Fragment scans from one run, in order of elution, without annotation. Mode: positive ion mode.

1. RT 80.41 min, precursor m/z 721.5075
| mz | Rel. Int. |
| --- | --- |
| 184.075 | 1.000 |
| 185.164 | 0.054 |
| 463.250 | 0.047 |
| 511.743 | 0.143 |
| 519.310 | 0.045 |
| 536.151 | 0.074 |
| 578.368 | 0.058 |
| 582.195 | 0.047 |
| 597.536 | 0.060 |
| 633.536 | 0.082 |
| 640.106 | 0.056 |
| 643.447 | 0.054 |
| 661.529 | 0.195 |
| 663.048 | 0.092 |
| 674.963 | 0.051 |
| 677.307 | 0.057 |
| 702.857 | 0.095 |
| 703.696 | 0.060 |

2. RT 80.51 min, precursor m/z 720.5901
| mz | Rel. Int. |
| --- | --- |
| 184.018 | 1.000 |
| 185.028 | 0.059 |
| 325.215 | 0.014 |
| 465.198 | 0.010 |
| 574.189 | 0.013 |
| 580.451 | 0.030 |
| 594.424 | 0.015 |
| 597.537 | 0.025 |
| 649.860 | 0.011 |
| 661.578 | 0.019 |
| 664.247 | 0.012 |
| 675.354 | 0.012 |
| 678.899 | 0.023 |
| 701.802 | 0.012 |
| 702.777 | 0.030 |
| 703.532 | 0.050 |

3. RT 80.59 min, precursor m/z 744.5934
| mz | Rel. Int. |
| --- | --- |
| 184.036 | 1.000 |
| 459.242 | 0.074 |
| 501.520 | 0.123 |
| 504.214 | 0.211 |
| 537.354 | 0.068 |
| 538.480 | 0.096 |
| 547.637 | 0.113 |
| 574.860 | 0.076 |
| 617.617 | 0.065 |
| 672.253 | 0.067 |
| 684.608 | 0.438 |
| 685.596 | 0.225 |
| 702.858 | 0.082 |
| 713.048 | 0.208 |
| 714.884 | 0.066 |
| 725.927 | 0.100 |
| 726.623 | 0.180 |
| 729.079 | 0.069 |

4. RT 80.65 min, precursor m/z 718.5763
| mz | Rel. Int. |
| --- | --- |
| 184.084 | 1.000 |
| 185.089 | 0.098 |
| 463.359 | 0.062 |
| 478.270 | 0.058 |
| 491.378 | 0.038 |
| 510.883 | 0.048 |
| 576.684 | 0.038 |
| 579.427 | 0.093 |
| 593.335 | 0.220 |
| 624.512 | 0.048 |
| 659.609 | 0.071 |
| 660.414 | 0.047 |
| 666.058 | 0.049 |
| 689.376 | 0.035 |
| 691.273 | 0.080 |
| 692.242 | 0.059 |
| 701.953 | 0.069 |
| 704.469 | 0.047 |

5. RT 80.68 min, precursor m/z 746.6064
| mz | Rel. Int. |
| --- | --- |
| 184.022 | 1.000 |
| 185.132 | 0.016 |
| 367.119 | 0.012 |
| 480.554 | 0.017 |
| 481.410 | 0.025 |
| 482.376 | 0.014 |
| 605.648 | 0.021 |
| 617.805 | 0.014 |
| 652.476 | 0.014 |
| 662.973 | 0.012 |
| 683.388 | 0.012 |
| 688.628 | 0.017 |
| 696.387 | 0.018 |
| 703.562 | 0.081 |
| 704.452 | 0.026 |
| 728.426 | 0.033 |
| 729.093 | 0.013 |
| 742.375 | 0.012 |

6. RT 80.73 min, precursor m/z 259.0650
| mz | Rel. Int. |
| --- | --- |
| 90.037 | 0.085 |
| 149.072 | 0.081 |
| 153.083 | 0.069 |
| 159.011 | 0.143 |
| 163.195 | 0.069 |
| 173.135 | 0.072 |
| 175.087 | 0.134 |
| 199.071 | 0.110 |
| 201.013 | 0.067 |
| 213.200 | 0.251 |
| 215.143 | 0.075 |
| 215.864 | 0.100 |
| 217.123 | 0.455 |
| 230.244 | 0.184 |
| 231.081 | 0.110 |
| 240.269 | 0.240 |
| 241.100 | 1.000 |
| 242.146 | 0.165 |

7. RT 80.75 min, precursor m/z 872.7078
| mz | Rel. Int. |
| --- | --- |
| 183.997 | 1.000 |
| 185.050 | 0.025 |
| 186.066 | 0.032 |
| 464.388 | 0.034 |
| 492.429 | 0.047 |
| 551.579 | 0.023 |
| 575.696 | 0.054 |
| 687.689 | 0.075 |
| 748.669 | 0.034 |
| 749.479 | 0.023 |
| 758.578 | 0.027 |
| 812.531 | 0.040 |
| 813.778 | 0.104 |
| 814.835 | 0.030 |
| 827.655 | 0.038 |
| 854.728 | 0.153 |
| 855.844 | 0.261 |
| 863.138 | 0.037 |

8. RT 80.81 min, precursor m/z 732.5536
| mz | Rel. Int. |
| --- | --- |
| 184.095 | 1.000 |
| 527.384 | 0.053 |
| 547.397 | 0.123 |
| 572.154 | 0.053 |
| 593.633 | 0.074 |
| 629.786 | 0.070 |
| 634.665 | 0.079 |
| 674.052 | 0.054 |
| 682.115 | 0.065 |
| 687.633 | 0.059 |
| 688.675 | 0.085 |
| 696.403 | 0.057 |
| 703.470 | 0.078 |
| 710.620 | 0.152 |
| 713.800 | 0.223 |
| 714.590 | 0.360 |
| 715.617 | 0.148 |
| 722.064 | 0.061 |

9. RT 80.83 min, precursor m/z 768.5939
| mz | Rel. Int. |
| --- | --- |
| 184.022 | 0.231 |
| 563.597 | 0.021 |
| 585.591 | 0.028 |
| 627.651 | 0.043 |
| 708.450 | 0.011 |
| 709.541 | 1.000 |
| 710.492 | 0.020 |
| 725.656 | 0.035 |
| 750.653 | 0.016 |
| 751.757 | 0.026 |

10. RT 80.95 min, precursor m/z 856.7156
| mz | Rel. Int. |
| --- | --- |
| 183.987 | 1.000 |
| 184.908 | 0.010 |
| 508.421 | 0.013 |
| 564.521 | 0.011 |
| 573.720 | 0.024 |
| 574.590 | 0.019 |
| 588.560 | 0.043 |
| 599.850 | 0.031 |
| 600.577 | 0.042 |
| 616.623 | 0.013 |
| 673.714 | 0.035 |
| 771.589 | 0.010 |
| 796.706 | 0.033 |
| 797.739 | 0.078 |
| 813.945 | 0.012 |
| 838.636 | 0.059 |
| 839.607 | 0.028 |

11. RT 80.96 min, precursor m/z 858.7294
| mz | Rel. Int. |
| --- | --- |
| 183.971 | 1.000 |
| 184.958 | 0.069 |
| 186.005 | 0.030 |
| 506.160 | 0.010 |
| 576.621 | 0.014 |
| 594.461 | 0.022 |
| 618.579 | 0.012 |
| 673.652 | 0.016 |
| 675.754 | 0.026 |
| 717.684 | 0.015 |
| 798.661 | 0.027 |
| 799.681 | 0.033 |
| 801.028 | 0.035 |
| 814.774 | 0.017 |
| 840.153 | 0.030 |
| 840.770 | 0.058 |
| 841.588 | 0.104 |
| 843.058 | 0.012 |

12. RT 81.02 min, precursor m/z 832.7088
| mz | Rel. Int. |
| --- | --- |
| 184.000 | 1.000 |
| 185.089 | 0.088 |
| 186.050 | 0.074 |
| 355.179 | 0.056 |
| 429.223 | 0.025 |
| 548.368 | 0.023 |
| 576.986 | 0.035 |
| 649.678 | 0.145 |
| 691.577 | 0.024 |
| 745.455 | 0.026 |
| 746.414 | 0.024 |
| 772.486 | 0.063 |
| 773.580 | 0.298 |
| 775.096 | 0.022 |
| 782.648 | 0.023 |
| 789.570 | 0.040 |
| 814.660 | 0.142 |
| 815.427 | 0.039 |

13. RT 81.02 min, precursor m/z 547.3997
| mz | Rel. Int. |
| --- | --- |
| 117.120 | 0.012 |
| 120.995 | 0.018 |
| 121.065 | 0.023 |
| 133.086 | 0.075 |
| 165.090 | 0.025 |
| 193.013 | 0.132 |
| 207.972 | 0.020 |
| 224.974 | 0.018 |
| 247.204 | 0.026 |
| 253.066 | 0.014 |
| 256.996 | 0.012 |
| 263.018 | 0.075 |
| 263.889 | 0.012 |
| 266.986 | 0.026 |
| 291.230 | 0.018 |
| 305.138 | 1.000 |
| 309.369 | 0.013 |
| 500.436 | 0.013 |

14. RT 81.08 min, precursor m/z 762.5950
| mz | Rel. Int. |
| --- | --- |
| 184.015 | 1.000 |
| 185.063 | 0.170 |
| 186.063 | 0.123 |
| 378.310 | 0.031 |
| 505.161 | 0.046 |
| 506.464 | 0.058 |
| 577.558 | 0.156 |
| 607.544 | 0.029 |
| 621.660 | 0.080 |
| 663.505 | 0.365 |
| 702.478 | 0.136 |
| 703.449 | 0.066 |
| 704.458 | 0.088 |
| 719.515 | 0.049 |
| 726.614 | 0.032 |
| 743.927 | 0.049 |
| 744.584 | 0.244 |
| 745.641 | 0.310 |

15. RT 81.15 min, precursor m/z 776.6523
| mz | Rel. Int. |
| --- | --- |
| 183.982 | 1.000 |
| 184.980 | 0.136 |
| 390.307 | 0.044 |
| 392.263 | 0.047 |
| 463.435 | 0.034 |
| 510.858 | 0.034 |
| 549.490 | 0.034 |
| 647.462 | 0.034 |
| 652.736 | 0.134 |
| 676.624 | 0.044 |
| 680.458 | 0.030 |
| 733.668 | 0.135 |
| 734.532 | 0.041 |
| 741.537 | 0.041 |
| 758.818 | 0.149 |
| 760.021 | 0.053 |
| 765.431 | 0.031 |
| 766.215 | 0.033 |

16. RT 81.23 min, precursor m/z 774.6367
| mz | Rel. Int. |
| --- | --- |
| 184.009 | 1.000 |
| 185.026 | 0.035 |
| 186.077 | 0.013 |
| 390.446 | 0.012 |
| 517.522 | 0.017 |
| 545.593 | 0.011 |
| 606.490 | 0.010 |
| 633.634 | 0.024 |
| 651.596 | 0.027 |
| 668.854 | 0.014 |
| 672.437 | 0.011 |
| 714.371 | 0.013 |
| 716.338 | 0.011 |
| 728.764 | 0.017 |
| 731.581 | 0.237 |
| 756.654 | 0.083 |
| 757.781 | 0.042 |

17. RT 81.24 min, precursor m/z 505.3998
| mz | Rel. Int. |
| --- | --- |
| 220.787 | 0.101 |
| 281.262 | 0.086 |
| 346.949 | 0.118 |
| 388.296 | 0.096 |
| 417.255 | 0.195 |
| 425.263 | 0.130 |
| 431.158 | 0.082 |
| 445.354 | 0.267 |
| 446.316 | 0.139 |
| 447.374 | 0.211 |
| 459.530 | 0.081 |
| 461.116 | 0.131 |
| 463.847 | 0.153 |
| 470.292 | 0.136 |
| 475.393 | 0.136 |
| 477.473 | 0.128 |
| 487.455 | 1.000 |
| 488.380 | 0.153 |

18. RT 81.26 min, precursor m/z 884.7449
| mz | Rel. Int. |
| --- | --- |
| 183.993 | 0.781 |
| 185.030 | 0.039 |
| 504.399 | 0.070 |
| 565.240 | 0.028 |
| 600.564 | 0.067 |
| 601.622 | 0.078 |
| 602.590 | 0.042 |
| 616.521 | 0.029 |
| 627.767 | 0.029 |
| 628.527 | 0.077 |
| 821.536 | 0.035 |
| 824.578 | 0.173 |
| 825.777 | 0.044 |
| 826.760 | 0.039 |
| 866.002 | 0.048 |
| 866.930 | 0.084 |
| 867.689 | 0.094 |
| 884.748 | 1.000 |

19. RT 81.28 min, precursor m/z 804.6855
| mz | Rel. Int. |
| --- | --- |
| 184.082 | 0.276 |
| 226.009 | 0.078 |
| 306.353 | 0.104 |
| 399.132 | 0.089 |
| 519.466 | 0.108 |
| 562.556 | 0.074 |
| 621.679 | 0.351 |
| 651.431 | 0.082 |
| 716.649 | 0.088 |
| 745.563 | 1.000 |
| 758.692 | 0.162 |
| 759.629 | 0.101 |
| 760.627 | 0.193 |
| 762.547 | 0.220 |
| 774.826 | 0.084 |
| 776.362 | 0.117 |
| 781.812 | 0.164 |
| 786.585 | 0.214 |

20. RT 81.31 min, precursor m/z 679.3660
| mz | Rel. Int. |
| --- | --- |
| 133.085 | 0.118 |
| 159.153 | 0.040 |
| 184.073 | 1.000 |
| 185.077 | 0.122 |
| 207.965 | 0.048 |
| 267.873 | 0.040 |
| 284.329 | 0.045 |
| 292.231 | 0.052 |
| 401.000 | 0.046 |
| 410.299 | 0.035 |
| 424.282 | 0.038 |
| 466.665 | 0.036 |
| 470.895 | 0.036 |
| 495.262 | 0.069 |
| 511.261 | 0.063 |
| 549.313 | 0.141 |
| 605.376 | 0.160 |
| 661.427 | 0.067 |

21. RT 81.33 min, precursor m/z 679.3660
| mz | Rel. Int. |
| --- | --- |
| 423.310 | 0.102 |
| 508.516 | 0.140 |
| 523.416 | 0.111 |
| 578.786 | 0.244 |
| 580.206 | 0.101 |
| 590.453 | 0.170 |
| 591.987 | 0.166 |
| 607.528 | 0.193 |
| 619.260 | 0.146 |
| 620.695 | 0.257 |
| 623.446 | 1.000 |
| 624.163 | 0.217 |
| 643.365 | 0.185 |
| 644.295 | 0.137 |
| 661.482 | 0.515 |
| 662.560 | 0.318 |
| 666.177 | 0.235 |
| 670.561 | 0.200 |

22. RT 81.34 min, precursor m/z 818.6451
| mz | Rel. Int. |
| --- | --- |
| 183.997 | 0.195 |
| 465.298 | 0.013 |
| 562.302 | 0.011 |
| 592.380 | 0.018 |
| 635.734 | 0.018 |
| 677.721 | 0.017 |
| 684.800 | 0.015 |
| 695.545 | 0.035 |
| 733.400 | 0.012 |
| 757.637 | 0.012 |
| 759.556 | 1.000 |
| 760.791 | 0.044 |
| 774.505 | 0.018 |
| 775.876 | 0.043 |
| 786.457 | 0.012 |
| 798.713 | 0.013 |
| 800.598 | 0.075 |
| 801.447 | 0.092 |

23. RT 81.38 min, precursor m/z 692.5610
| mz | Rel. Int. |
| --- | --- |
| 184.133 | 1.000 |
| 360.180 | 0.266 |
| 361.313 | 0.143 |
| 436.355 | 0.231 |
| 459.293 | 0.174 |
| 505.222 | 0.216 |
| 525.467 | 0.160 |
| 548.388 | 0.132 |
| 565.233 | 0.200 |
| 589.841 | 0.172 |
| 632.637 | 0.404 |
| 634.212 | 0.251 |
| 648.393 | 0.268 |
| 655.429 | 0.169 |
| 671.262 | 0.149 |
| 671.958 | 0.134 |
| 674.429 | 0.580 |
| 675.540 | 0.400 |

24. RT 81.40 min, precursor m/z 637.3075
| mz | Rel. Int. |
| --- | --- |
| 525.343 | 0.033 |
| 581.296 | 1.000 |

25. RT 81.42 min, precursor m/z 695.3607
| mz | Rel. Int. |
| --- | --- |
| 184.035 | 0.258 |
| 267.107 | 0.204 |
| 309.238 | 0.342 |
| 326.369 | 0.155 |
| 380.358 | 0.155 |
| 389.232 | 0.246 |
| 506.488 | 0.158 |
| 520.708 | 0.288 |
| 525.380 | 0.143 |
| 573.557 | 0.165 |
| 597.225 | 0.153 |
| 606.911 | 0.322 |
| 635.478 | 0.370 |
| 637.142 | 0.203 |
| 638.197 | 0.142 |
| 677.103 | 1.000 |
| 678.178 | 0.477 |
| 686.101 | 0.701 |

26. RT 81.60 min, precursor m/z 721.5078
| mz | Rel. Int. |
| --- | --- |
| 184.023 | 1.000 |
| 465.339 | 0.042 |
| 504.652 | 0.042 |
| 510.598 | 0.035 |
| 537.664 | 0.035 |
| 574.714 | 0.067 |
| 585.494 | 0.037 |
| 594.552 | 0.038 |
| 595.740 | 0.088 |
| 661.343 | 0.091 |
| 662.482 | 0.046 |
| 673.958 | 0.040 |
| 675.537 | 0.063 |
| 677.821 | 0.095 |
| 692.616 | 0.048 |
| 702.600 | 0.066 |
| 703.446 | 0.125 |
| 704.541 | 0.069 |

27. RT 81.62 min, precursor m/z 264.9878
| mz | Rel. Int. |
| --- | --- |
| 205.974 | 0.010 |
| 207.975 | 0.013 |
| 221.992 | 0.081 |
| 222.976 | 1.000 |
| 223.978 | 0.507 |
| 224.979 | 0.166 |
| 241.987 | 0.011 |
| 247.972 | 0.031 |
| 264.987 | 0.457 |

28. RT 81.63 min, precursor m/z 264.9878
| mz | Rel. Int. |
| --- | --- |
| 83.073 | 0.056 |
| 135.115 | 0.106 |
| 147.184 | 0.052 |
| 149.079 | 0.054 |
| 159.157 | 0.059 |
| 173.002 | 0.047 |
| 181.118 | 0.049 |
| 205.086 | 0.117 |
| 207.064 | 0.068 |
| 207.875 | 0.078 |
| 219.221 | 0.061 |
| 222.140 | 0.069 |
| 222.977 | 0.051 |
| 236.184 | 0.053 |
| 237.254 | 0.107 |
| 246.289 | 0.315 |
| 247.174 | 1.000 |
| 248.035 | 0.061 |

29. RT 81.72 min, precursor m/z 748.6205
| mz | Rel. Int. |
| --- | --- |
| 183.984 | 1.000 |
| 185.021 | 0.076 |
| 185.969 | 0.028 |
| 364.266 | 0.059 |
| 444.291 | 0.021 |
| 491.277 | 0.015 |
| 563.293 | 0.015 |
| 601.638 | 0.025 |
| 607.977 | 0.017 |
| 628.780 | 0.015 |
| 663.116 | 0.025 |
| 688.208 | 0.047 |
| 690.430 | 0.033 |
| 705.747 | 0.043 |
| 712.019 | 0.028 |
| 729.985 | 0.084 |
| 730.815 | 0.104 |
| 731.557 | 0.039 |

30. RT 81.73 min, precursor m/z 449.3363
| mz | Rel. Int. |
| --- | --- |
| 141.106 | 0.075 |
| 142.150 | 0.056 |
| 267.051 | 0.049 |
| 289.119 | 0.056 |
| 290.216 | 0.126 |
| 291.051 | 0.107 |
| 308.183 | 0.048 |
| 309.200 | 0.112 |
| 388.365 | 0.056 |
| 389.106 | 0.441 |
| 390.046 | 0.106 |
| 391.044 | 0.241 |
| 403.391 | 0.105 |
| 406.026 | 0.077 |
| 413.347 | 0.080 |
| 431.389 | 1.000 |
| 432.391 | 0.336 |
| 433.193 | 0.062 |

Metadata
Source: Homo sapiens
MS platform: LTQ Orbitrap Velos
Study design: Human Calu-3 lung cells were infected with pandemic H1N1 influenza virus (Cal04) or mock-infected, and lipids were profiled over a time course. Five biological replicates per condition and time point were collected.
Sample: material: cultured lung cells, lipid extract; method: lipidomics LC-MS/MS, positive mode, C18 column, LTQ Orbitrap Velos; treatment: mock infection; extract: MPLEx chloroform/methanol, organic phase (lipids); time: 7 h; strain: Calu-3
Title: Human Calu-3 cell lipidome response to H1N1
